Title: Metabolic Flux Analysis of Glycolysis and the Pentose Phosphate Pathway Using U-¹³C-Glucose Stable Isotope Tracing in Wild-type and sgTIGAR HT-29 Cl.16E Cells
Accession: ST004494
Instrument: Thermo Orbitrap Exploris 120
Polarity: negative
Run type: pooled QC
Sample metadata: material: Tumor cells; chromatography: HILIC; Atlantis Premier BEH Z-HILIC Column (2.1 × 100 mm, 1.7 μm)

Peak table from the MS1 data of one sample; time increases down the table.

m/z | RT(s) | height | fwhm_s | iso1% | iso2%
548.9076 | 390 | 3.3e5 | 5 | - | -
646.8851 | 390 | 1.9e5 | 3 | - | -
191.0139 | 390 | 4.3e5 | 3 | - | -
191.0145 | 390 | 3.4e5 | 5 | - | -
293.9971 | 391 | 1.4e6 | 4 | - | -
372.9707 | 391 | 9.7e5 | 2 | 12 | -
184.9548 | 391 | 5.6e5 | 4 | - | -
96.9696 | 391 | 5.6e5 | 1 | - | -
304.5529 | 391 | 2.2e5 | 4 | 45 | -
87.0087 | 391 | 1.8e6 | 3 | - | -
337.0405 | 391 | 1.5e6 | 5 | 9 | 4
610.1131 | 391 | 9.8e5 | 4 | - | -
336.0441 | 391 | 4.1e5 | 4 | - | -
140.9650 | 391 | 3.3e5 | 4 | - | -
385.0070 | 391 | 3.1e5 | 5 | - | -
542.8996 | 391 | 2.4e5 | 5 | - | -
405.0666 | 391 | 2.2e5 | 3 | - | -
284.9110 | 391 | 3.3e5 | 4 | - | -
319.0300 | 391 | 2.0e5 | 4 | - | -
608.9155 | 391 | 4.4e5 | 5 | - | -
404.9993 | 391 | 2.6e5 | 4 | - | -
295.9927 | 391 | 2.5e5 | 5 | - | -
999.8929 | 392 | 4.7e5 | 3 | 63 | -
203.0231 | 392 | 3.6e5 | 6 | - | -
780.8900 | 392 | 2.1e5 | 4 | - | -
759.4118 | 392 | 1.9e5 | 2 | - | -
217.0031 | 392 | 1.1e6 | 7 | - | -
504.9313 | 392 | 8.7e5 | 5 | 43 | -
112.0517 | 392 | 6.0e5 | 7 | - | -
966.9297 | 392 | 5.0e5 | 3 | - | -
1032.8651 | 392 | 3.6e5 | 4 | 44 | -
580.9293 | 392 | 2.9e5 | 5 | - | -
168.9993 | 392 | 2.7e5 | 4 | - | -
735.9305 | 392 | 2.7e5 | 3 | 57 | -
96.9601 | 392 | 2.3e5 | 4 | - | -
523.9154 | 392 | 2.0e5 | 4 | - | -
512.9248 | 392 | 1.9e5 | 3 | - | -
746.9191 | 392 | 9.3e5 | 3 | 55 | -
988.9010 | 392 | 7.0e5 | 3 | 39 | -
769.8972 | 392 | 3.2e5 | 4 | - | -
765.8972 | 392 | 3.1e5 | 4 | - | -
461.9248 | 392 | 2.6e5 | 4 | - | -
269.4357 | 392 | 2.4e5 | 2 | - | -
1018.8703 | 392 | 2.3e5 | 2 | 43 | -
501.9348 | 392 | 2.0e5 | 4 | - | -
410.9140 | 392 | 1.5e6 | 5 | 18 | 13
586.9339 | 392 | 1.2e6 | 5 | 21 | -
526.9128 | 392 | 9.8e5 | 5 | - | -
542.9280 | 392 | 8.6e5 | 3 | 14 | -
1010.8829 | 392 | 5.8e5 | 4 | 61 | 22
747.9185 | 392 | 3.8e5 | 3 | - | -
1011.3816 | 392 | 3.5e5 | 3 | 101 | -
602.9073 | 392 | 3.4e5 | 5 | - | -
624.8884 | 392 | 2.7e5 | 5 | - | -
526.9251 | 393 | 1.3e6 | 5 | 10 | -
757.9110 | 393 | 8.3e5 | 4 | 52 | -
403.9984 | 393 | 8.2e5 | 5 | - | -
768.9006 | 393 | 6.4e5 | 4 | 56 | -
235.9737 | 393 | 5.0e5 | 7 | - | -
779.8885 | 393 | 4.7e5 | 4 | 52 | -
196.8949 | 393 | 4.5e5 | 4 | - | -
1021.8740 | 393 | 3.4e5 | 3 | 71 | -
505.9318 | 393 | 3.2e5 | 5 | - | -
776.8881 | 393 | 2.8e5 | 3 | 39 | -
505.4308 | 393 | 2.4e5 | 3 | - | -
786.3712 | 393 | 2.4e5 | 2 | - | -
989.4027 | 393 | 2.2e5 | 3 | - | -
522.9414 | 393 | 2.0e5 | 4 | 28 | -
117.0194 | 393 | 1.4e6 | 1 | 5 | -
73.0295 | 393 | 8.5e5 | 2 | - | -
194.9058 | 393 | 7.5e5 | 4 | - | -
539.8788 | 393 | 6.2e5 | 6 | 14 | -
515.9288 | 393 | 8.5e5 | 5 | 41 | -
252.9604 | 393 | 7.6e5 | 5 | - | -
202.0263 | 393 | 3.2e5 | 5 | - | -
323.0287 | 393 | 3.1e5 | 5 | - | -
524.9174 | 393 | 2.4e5 | 3 | - | -
506.9476 | 393 | 1.9e5 | 5 | - | -
117.0194 | 394 | 1.5e6 | 2 | - | -
141.0170 | 394 | 1.2e6 | 2 | - | -
520.9175 | 394 | 4.2e5 | 5 | - | -
442.9749 | 394 | 2.9e5 | 5 | - | -
527.9142 | 394 | 2.3e5 | 5 | - | -
787.8772 | 394 | 2.1e5 | 4 | 57 | -
384.9841 | 394 | 2.1e5 | 3 | - | -
114.0561 | 394 | 2.3e5 | 69 | - | -
168.9894 | 394 | 6.8e5 | 12 | - | -
588.9312 | 394 | 2.2e5 | 5 | - | -
129.0194 | 395 | 1.5e6 | 6 | - | -
141.0170 | 395 | 1.2e6 | 2 | - | -
117.0196 | 395 | 1.1e6 | 2 | - | -
811.0129 | 395 | 6.2e5 | 2 | 60 | -
822.0034 | 395 | 4.8e5 | 2 | 67 | -
580.0197 | 395 | 4.2e5 | 2 | 30 | -
832.9934 | 395 | 3.4e5 | 2 | 62 | -
112.9856 | 395 | 3.2e5 | 31 | - | -
677.0904 | 395 | 4.3e5 | 2 | 22 | -
886.5982 | 395 | 2.1e5 | 6 | 69 | -
591.0113 | 395 | 2.1e5 | 1 | - | -
569.0287 | 395 | 7.9e5 | 2 | 37 | -
800.0221 | 395 | 4.6e5 | 3 | 69 | -
897.0891 | 395 | 2.0e5 | 2 | 96 | -
875.1070 | 395 | 4.6e5 | 4 | 99 | -
175.0248 | 396 | 1.4e6 | 2 | 8 | -
554.1232 | 396 | 6.8e5 | 3 | 31 | 11
865.1152 | 396 | 4.5e5 | 2 | 58 | -
886.0972 | 396 | 3.8e5 | 2 | 38 | -
853.6304 | 396 | 3.1e5 | 4 | 75 | -
174.0125 | 396 | 2.9e5 | 7 | - | -
157.0143 | 396 | 1.2e6 | 2 | - | -
864.1152 | 396 | 6.8e5 | 4 | 89 | -
152.7869 | 396 | 2.4e5 | 1 | - | -
129.0194 | 396 | 1.7e6 | 2 | - | -
130.9986 | 396 | 8.3e5 | 7 | - | -
353.0044 | 396 | 3.4e5 | 3 | - | -
78.9591 | 397 | 1.4e6 | 2 | - | -
128.0353 | 397 | 1.2e6 | 2 | - | -
288.0660 | 397 | 2.8e5 | 3 | - | -
296.0635 | 397 | 1.9e6 | 3 | - | -
210.0884 | 397 | 5.5e5 | 3 | - | -
482.1020 | 397 | 4.8e5 | 4 | - | -
362.9940 | 397 | 3.5e5 | 3 | - | -
101.0244 | 397 | 2.2e5 | 8 | - | -
143.0462 | 397 | 8.6e5 | 4 | - | -
711.0701 | 397 | 4.0e5 | 4 | - | -
297.0613 | 397 | 2.7e5 | 3 | - | -
165.0405 | 397 | 1.9e5 | 2 | - | -
254.0783 | 397 | 1.8e6 | 3 | 12 | -
316.0596 | 397 | 1.1e6 | 4 | 30 | -
179.0462 | 397 | 5.2e5 | 2 | - | -
853.1289 | 397 | 3.7e5 | 4 | - | -
152.7874 | 397 | 3.5e5 | 3 | - | -
209.1547 | 397 | 2.7e5 | 4 | - | -
326.0429 | 397 | 2.3e5 | 5 | - | -
96.0091 | 397 | 2.1e5 | 6 | - | -
128.0354 | 398 | 1.4e6 | 3 | - | -
203.0866 | 398 | 1.2e6 | 4 | - | -
201.0710 | 398 | 6.5e5 | 3 | 24 | 22
191.0252 | 398 | 6.2e5 | 6 | - | -
296.5652 | 398 | 3.3e5 | 4 | - | -
636.1258 | 398 | 2.7e5 | 4 | - | -
197.0568 | 398 | 2.4e5 | 4 | - | -
917.2211 | 398 | 2.0e5 | 1 | - | -
78.9591 | 398 | 1.3e6 | 2 | - | -
286.0504 | 398 | 2.8e5 | 5 | - | -
928.2111 | 398 | 1.9e5 | 2 | - | -
275.0174 | 398 | 7.3e5 | 8 | - | -
88.0404 | 398 | 4.5e5 | 18 | - | -
193.0265 | 398 | 3.1e5 | 6 | - | -
217.0161 | 398 | 2.7e5 | 6 | - | -
113.0130 | 398 | 2.0e5 | 6 | - | -
668.0640 | 398 | 1.1e6 | 5 | - | -
70.3478 | 398 | 4.0e5 | 6 | - | -
147.0299 | 398 | 3.9e5 | 7 | - | -
95.0251 | 398 | 3.2e5 | 4 | - | -
112.0121 | 399 | 1.5e6 | 5 | 6 | -
85.0295 | 399 | 1.4e6 | 8 | 5 | -
649.1013 | 399 | 8.9e5 | 6 | - | -
635.1203 | 399 | 6.5e5 | 6 | - | -
337.0405 | 399 | 5.5e5 | 4 | - | -
273.0017 | 399 | 2.5e5 | 3 | - | -
334.0262 | 399 | 7.7e5 | 3 | 32 | -
191.0256 | 399 | 4.6e5 | 3 | - | -
363.9916 | 399 | 2.9e5 | 2 | - | -
335.0248 | 399 | 2.2e5 | 2 | - | -
669.0593 | 399 | 1.7e6 | 3 | 28 | 17
89.0244 | 399 | 5.0e5 | 14 | - | -
661.0867 | 399 | 2.6e5 | 3 | 62 | -
333.0286 | 400 | 1.8e6 | 3 | 20 | -
78.9591 | 400 | 1.3e6 | 2 | - | -
112.0517 | 400 | 5.8e5 | 7 | - | -
361.9962 | 400 | 5.3e5 | 3 | - | -
191.0146 | 400 | 4.6e5 | 6 | - | -
191.0152 | 400 | 3.8e5 | 2 | - | -
120.0316 | 400 | 2.3e5 | 97 | - | -
154.9986 | 400 | 2.2e5 | 11 | - | -
226.9419 | 400 | 2.0e5 | 4 | - | -
650.0946 | 400 | 3.5e5 | 2 | 48 | -
651.0952 | 400 | 2.4e5 | 3 | 86 | -
689.0462 | 400 | 4.5e5 | 3 | 41 | 51
693.0644 | 400 | 2.8e5 | 3 | - | -
753.0865 | 401 | 1.9e5 | 4 | 36 | -
671.0830 | 401 | 3.6e5 | 4 | 43 | 32
134.8947 | 401 | 3.2e5 | 2 | - | -
236.9880 | 401 | 2.2e5 | 11 | - | -
78.9591 | 401 | 1.7e6 | 2 | - | -
677.0905 | 401 | 1.1e6 | 3 | 21 | 8
194.9058 | 401 | 8.8e5 | 1 | - | -
775.0679 | 401 | 2.1e5 | 3 | - | -
78.9591 | 402 | 1.6e6 | 9 | - | -
526.9252 | 402 | 2.6e5 | 5 | - | -
115.0037 | 402 | 7.1e5 | 11 | - | -
166.9751 | 402 | 3.9e5 | 4 | - | -
463.9990 | 402 | 3.4e5 | 4 | 12 | -
168.9894 | 402 | 5.7e5 | 2 | - | -
189.0405 | 402 | 5.5e5 | 3 | 8 | -
134.8947 | 403 | 4.0e5 | 4 | - | -
146.9660 | 404 | 5.8e5 | 4 | - | -
773.1978 | 404 | 3.0e5 | 7 | - | -
272.8832 | 404 | 3.9e5 | 4 | - | -
386.0951 | 404 | 2.2e5 | 5 | - | -
168.9894 | 405 | 5.7e5 | 2 | - | -
312.9497 | 406 | 7.6e5 | 4 | 8 | -
168.9894 | 406 | 5.7e5 | 5 | - | -
89.0244 | 406 | 4.3e5 | 5 | - | -
203.0866 | 406 | 3.0e5 | 5 | - | -
129.0194 | 406 | 8.0e5 | 5 | - | -
87.0087 | 407 | 1.0e6 | 3 | - | -
293.9972 | 407 | 6.1e5 | 4 | - | -
742.9503 | 407 | 3.0e5 | 5 | 23 | -
720.9688 | 407 | 2.7e5 | 4 | - | -
196.8949 | 407 | 2.7e5 | 3 | - | -
612.5021 | 407 | 2.6e5 | 4 | - | -
85.0295 | 407 | 8.3e5 | 4 | - | -
202.0788 | 407 | 7.5e5 | 5 | - | -
112.0517 | 407 | 5.2e5 | 10 | - | -
638.9652 | 407 | 4.4e5 | 4 | 24 | 15
88.9880 | 407 | 3.3e5 | 12 | - | -
465.9823 | 407 | 2.7e5 | 5 | - | -
623.4927 | 407 | 2.6e5 | 3 | - | -
130.0874 | 407 | 2.3e5 | 89 | - | -
630.9777 | 407 | 2.3e5 | 3 | - | -
644.9729 | 407 | 8.4e5 | 5 | 17 | 6
96.9696 | 407 | 4.5e5 | 31 | - | -
323.0287 | 407 | 4.2e5 | 4 | - | -
88.0404 | 407 | 3.7e5 | 19 | - | -
913.0081 | 407 | 2.4e5 | 3 | 35 | -
633.9819 | 407 | 2.4e5 | 4 | 41 | -
698.9865 | 407 | 2.2e5 | 3 | 18 | -
612.0001 | 407 | 5.6e5 | 4 | - | -
337.0405 | 407 | 5.5e5 | 4 | 11 | -
639.1396 | 407 | 4.2e5 | 4 | 26 | -
726.9761 | 407 | 3.8e5 | 5 | 24 | -
113.0245 | 407 | 3.6e5 | 4 | - | -
130.9986 | 407 | 3.1e5 | 5 | - | -
616.9834 | 407 | 2.9e5 | 4 | - | -
923.9989 | 407 | 2.2e5 | 3 | 29 | -
660.9469 | 407 | 2.0e5 | 5 | 31 | -
87.0087 | 408 | 1.1e6 | 2 | 4 | -
112.0122 | 408 | 6.9e5 | 2 | - | -
134.8947 | 408 | 4.4e5 | 3 | - | -
372.9707 | 408 | 3.9e5 | 4 | - | -
300.0008 | 408 | 2.7e5 | 4 | - | -
205.0353 | 408 | 2.1e5 | 4 | - | -
184.9548 | 408 | 2.0e5 | 3 | - | -
175.0248 | 408 | 2.0e5 | 4 | - | -
336.0442 | 408 | 1.9e5 | 3 | - | -
547.9777 | 408 | 1.9e5 | 2 | - | -
191.0255 | 408 | 2.4e5 | 5 | - | -
133.0143 | 410 | 1.6e6 | 7 | - | -
494.9466 | 410 | 8.5e5 | 8 | 18 | -
393.0106 | 410 | 7.6e5 | 7 | - | -
168.9894 | 410 | 5.6e5 | 4 | - | -
116.9286 | 410 | 1.1e6 | 10 | - | -
516.9408 | 410 | 5.9e5 | 8 | - | -
272.8832 | 410 | 4.3e5 | 12 | - | -
414.9800 | 410 | 2.6e5 | 6 | 22 | -
246.9695 | 411 | 3.4e5 | 8 | - | -
134.8947 | 411 | 3.8e5 | 16 | - | -
146.9660 | 411 | 1.1e6 | 1 | - | -
494.9589 | 411 | 1.0e6 | 7 | 10 | -
195.9058 | 411 | 4.4e5 | 12 | 12 | -
576.9496 | 411 | 2.0e5 | 7 | - | -
598.9442 | 411 | 1.9e5 | 6 | - | -
516.9284 | 412 | 2.3e5 | 7 | 18 | -
116.9286 | 412 | 1.1e6 | 31 | - | -
89.0244 | 413 | 3.5e5 | 2 | - | -
168.9894 | 414 | 5.3e5 | 3 | - | -
89.0244 | 414 | 3.4e5 | 6 | - | -
78.9591 | 416 | 3.7e5 | 27 | - | -
191.0197 | 416 | 8.5e5 | 2 | - | -
143.9915 | 416 | 5.9e5 | 7 | - | -
168.9894 | 418 | 5.0e5 | 2 | - | -
116.9725 | 418 | 2.1e5 | 21 | - | -
282.9577 | 418 | 2.3e5 | 19 | - | -
143.9915 | 418 | 6.3e5 | 6 | - | -
305.0231 | 418 | 3.3e5 | 39 | - | -
387.0262 | 419 | 2.3e5 | 37 | 14 | -
168.9894 | 422 | 5.0e5 | 3 | - | -
89.0244 | 422 | 3.4e5 | 4 | - | -
143.9915 | 423 | 5.7e5 | 2 | - | -
168.9894 | 423 | 5.5e5 | 2 | - | -
172.9579 | 423 | 2.9e5 | 33 | - | -
168.9894 | 424 | 5.2e5 | 2 | - | -
154.9474 | 424 | 3.9e5 | 27 | - | -
89.0244 | 425 | 3.3e5 | 6 | - | -
231.0630 | 425 | 2.4e5 | 10 | - | -
501.1169 | 425 | 2.4e5 | 11 | - | -
131.0826 | 425 | 1.3e6 | 9 | - | -
337.1107 | 425 | 2.2e5 | 10 | 15 | -
255.1075 | 425 | 1.3e6 | 10 | - | -
258.0820 | 425 | 8.4e5 | 8 | 9 | -
112.9856 | 425 | 2.5e5 | 15 | - | -
156.0779 | 426 | 1.9e5 | 8 | - | -
369.1980 | 426 | 4.4e5 | 6 | - | -
168.9894 | 427 | 5.7e5 | 2 | - | -
419.1137 | 427 | 2.8e5 | 11 | - | -
168.9894 | 428 | 5.3e5 | 2 | - | -
143.9915 | 428 | 5.4e5 | 4 | - | -
168.9894 | 429 | 5.6e5 | 2 | - | -
143.9915 | 429 | 5.4e5 | 1 | - | -
88.0404 | 430 | 2.6e5 | 5 | - | -
112.9856 | 430 | 2.4e5 | 19 | - | -
168.9894 | 431 | 5.3e5 | 1 | - | -
89.0244 | 431 | 3.1e5 | 5 | - | -
134.0473 | 431 | 2.5e5 | 5 | - | -
168.9894 | 432 | 5.8e5 | 2 | - | -
116.9725 | 432 | 2.3e5 | 7 | - | -
191.0197 | 433 | 4.7e5 | 2 | - | -
223.0200 | 434 | 2.4e5 | 43 | - | -
143.9915 | 434 | 6.1e5 | 5 | - | -
89.0244 | 436 | 3.0e5 | 3 | - | -
191.0197 | 436 | 3.8e5 | 3 | - | -
143.9915 | 437 | 6.9e5 | 8 | - | -
134.0473 | 437 | 2.3e5 | 4 | - | -
168.9894 | 438 | 6.0e5 | 5 | - | -
154.9474 | 439 | 3.2e5 | 5 | - | -
134.0473 | 441 | 2.3e5 | 5 | - | -
89.0244 | 441 | 2.8e5 | 6 | - | -
154.9474 | 442 | 2.9e5 | 12 | - | -
116.9725 | 442 | 2.3e5 | 12 | - | -
88.0404 | 443 | 2.6e5 | 9 | - | -
237.8712 | 445 | 2.0e5 | 18 | - | -
194.9059 | 445 | 1.4e6 | 48 | - | -
168.9894 | 445 | 6.0e5 | 9 | - | -
172.9579 | 446 | 2.1e5 | 4 | - | -
112.0517 | 446 | 4.1e5 | 2 | - | -
143.9915 | 447 | 3.9e5 | 1 | - | -
240.8708 | 447 | 3.0e5 | 18 | - | -
112.9856 | 447 | 2.3e5 | 4 | - | -
238.8701 | 447 | 2.0e5 | 16 | - | -
89.0244 | 450 | 3.2e5 | 10 | - | -
230.0758 | 450 | 9.8e5 | 13 | - | -
112.0517 | 450 | 4.3e5 | 4 | - | -
134.0472 | 450 | 2.2e5 | 2 | - | -
146.1016 | 451 | 3.1e5 | 4 | - | -
172.9579 | 451 | 2.1e5 | 9 | - | -
313.1858 | 451 | 3.9e5 | 9 | - | -
203.0569 | 451 | 2.0e5 | 15 | 7 | 36
227.1013 | 452 | 9.1e5 | 14 | 10 | -
168.9894 | 452 | 6.3e5 | 2 | - | -
78.9591 | 452 | 3.6e5 | 11 | - | -
482.9811 | 452 | 2.4e5 | 20 | 36 | -
525.9412 | 452 | 4.9e5 | 25 | - | -
112.9856 | 452 | 2.7e5 | 8 | - | -
503.9594 | 453 | 8.7e5 | 23 | 12 | -
133.0143 | 453 | 4.5e5 | 12 | - | -
134.0473 | 453 | 2.3e5 | 7 | - | -
134.8947 | 453 | 2.3e5 | 76 | - | -
563.9679 | 454 | 5.0e5 | 26 | 23 | -
402.0109 | 454 | 5.0e5 | 22 | - | -
112.0517 | 454 | 4.4e5 | 3 | - | -
168.9894 | 455 | 6.4e5 | 2 | - | -
89.0244 | 455 | 2.8e5 | 2 | - | -
168.9894 | 456 | 6.6e5 | 4 | - | -
251.4697 | 457 | 5.1e5 | 25 | - | -
143.9915 | 459 | 4.0e5 | 11 | - | -
134.0472 | 459 | 2.2e5 | 2 | - | -
168.9894 | 460 | 6.3e5 | 2 | - | -
230.0758 | 460 | 5.4e5 | 9 | - | -
112.0517 | 460 | 4.4e5 | 4 | - | -
227.1013 | 460 | 5.9e5 | 9 | - | -
143.9915 | 460 | 4.5e5 | 1 | - | -
143.9915 | 461 | 4.6e5 | 1 | - | -
131.0826 | 461 | 2.2e5 | 3 | - | -
585.9498 | 463 | 2.8e5 | 31 | - | -
143.9915 | 464 | 5.6e5 | 5 | - | -
168.9894 | 464 | 6.5e5 | 4 | - | -
88.0404 | 464 | 2.6e5 | 12 | - | -
89.0244 | 466 | 2.7e5 | 3 | - | -
112.9856 | 466 | 2.6e5 | 7 | - | -
154.9474 | 467 | 2.5e5 | 12 | - | -
116.9725 | 467 | 2.1e5 | 9 | - | -
168.9894 | 469 | 6.3e5 | 5 | - | -
143.9915 | 469 | 6.1e5 | 3 | - | -
89.0244 | 470 | 2.6e5 | 5 | - | -
78.9590 | 471 | 2.0e5 | 5 | - | -
145.0983 | 472 | 5.4e5 | 10 | - | -
143.9915 | 473 | 6.7e5 | 2 | 3 | -
89.0244 | 473 | 2.5e5 | 2 | - | -
172.9579 | 474 | 1.9e5 | 20 | - | -
112.0517 | 475 | 4.0e5 | 4 | - | -
143.9915 | 476 | 7.2e5 | 2 | - | -
134.0472 | 476 | 1.9e5 | 1 | - | -
143.9915 | 477 | 6.8e5 | 2 | - | -
89.0244 | 478 | 2.5e5 | 3 | - | -
88.0404 | 478 | 2.3e5 | 50 | - | -
154.9474 | 479 | 2.5e5 | 4 | - | -
134.0472 | 479 | 2.1e5 | 2 | - | -
112.0517 | 479 | 3.8e5 | 3 | - | -
116.9725 | 480 | 2.3e5 | 16 | - | -
143.9915 | 480 | 7.3e5 | 7 | - | -
154.9474 | 481 | 2.3e5 | 12 | - | -
345.0155 | 481 | 2.0e5 | 64 | - | -
89.0244 | 482 | 2.4e5 | 8 | - | -
112.0517 | 482 | 4.2e5 | 3 | - | -
134.0473 | 483 | 2.0e5 | 37 | - | -
112.0517 | 486 | 3.9e5 | 1 | - | -
119.9470 | 486 | 2.2e5 | 23 | - | -
116.9725 | 486 | 2.4e5 | 3 | - | -
